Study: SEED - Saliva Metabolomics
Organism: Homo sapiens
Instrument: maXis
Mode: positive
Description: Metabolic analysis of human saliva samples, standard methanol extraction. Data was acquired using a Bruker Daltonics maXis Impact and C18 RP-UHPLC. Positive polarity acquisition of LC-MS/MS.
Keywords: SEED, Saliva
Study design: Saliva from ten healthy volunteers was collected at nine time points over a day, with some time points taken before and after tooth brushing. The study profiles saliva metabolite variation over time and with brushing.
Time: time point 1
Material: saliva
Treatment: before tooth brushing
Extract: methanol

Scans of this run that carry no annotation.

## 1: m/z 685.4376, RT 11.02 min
- 553.339/1
- 685.437/100

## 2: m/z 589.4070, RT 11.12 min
- 80.951/6
- 90.978/6
- 123.043/10
- 391.176/6
- 587.549/100
- 589.412/44

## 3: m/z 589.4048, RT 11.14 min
- 123.043/7
- 177.093/5
- 587.458/8
- 587.502/18
- 587.549/100

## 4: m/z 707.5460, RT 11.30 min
- 137.062/2
- 201.148/2
- 563.426/5
- 564.432/2
- 641.428/2
- 641.511/13
- 642.515/6
- 643.519/3
- 650.566/2
- 651.563/2
- 705.486/3
- 705.516/4
- 707.544/100

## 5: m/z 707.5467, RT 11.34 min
- 127.113/2
- 128.116/1
- 201.150/3
- 238.111/1
- 285.010/1
- 341.310/2
- 357.071/2
- 405.226/1
- 423.275/3
- 424.277/1
- 439.211/1
- 563.431/15
- 564.437/5
- 565.430/1
- 641.511/3
- 642.515/1
- 644.598/1
- 705.475/2
- 705.553/1
- 705.602/1
- 705.795/1
- 707.544/100

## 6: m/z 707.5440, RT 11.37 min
- 123.043/1
- 127.113/6
- 145.121/1
- 201.149/10
- 202.155/1
- 257.178/1
- 267.267/1
- 401.285/1
- 423.206/1
- 423.275/9
- 424.275/3
- 563.428/12
- 564.430/6
- 565.439/1
- 576.532/1
- 644.597/2
- 704.623/1
- 705.598/1
- 707.544/100

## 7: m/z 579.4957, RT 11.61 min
- 195.062/3
- 207.098/4
- 237.113/3
- 268.302/45
- 269.307/6
- 312.327/20
- 313.325/4
- 335.183/4
- 533.414/3
- 562.590/14
- 563.599/7
- 577.362/4
- 579.497/100

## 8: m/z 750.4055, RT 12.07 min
- 693.351/2
- 709.380/100
- 710.385/55
- 711.378/58
- 712.384/21
- 713.385/3

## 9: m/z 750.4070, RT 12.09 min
- 709.380/100
- 710.383/51
- 711.380/55
- 712.382/21
- 713.381/3

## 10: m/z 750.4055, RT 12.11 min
- 693.348/2
- 709.379/100
- 710.383/52
- 711.379/54
- 712.381/20
- 713.384/3
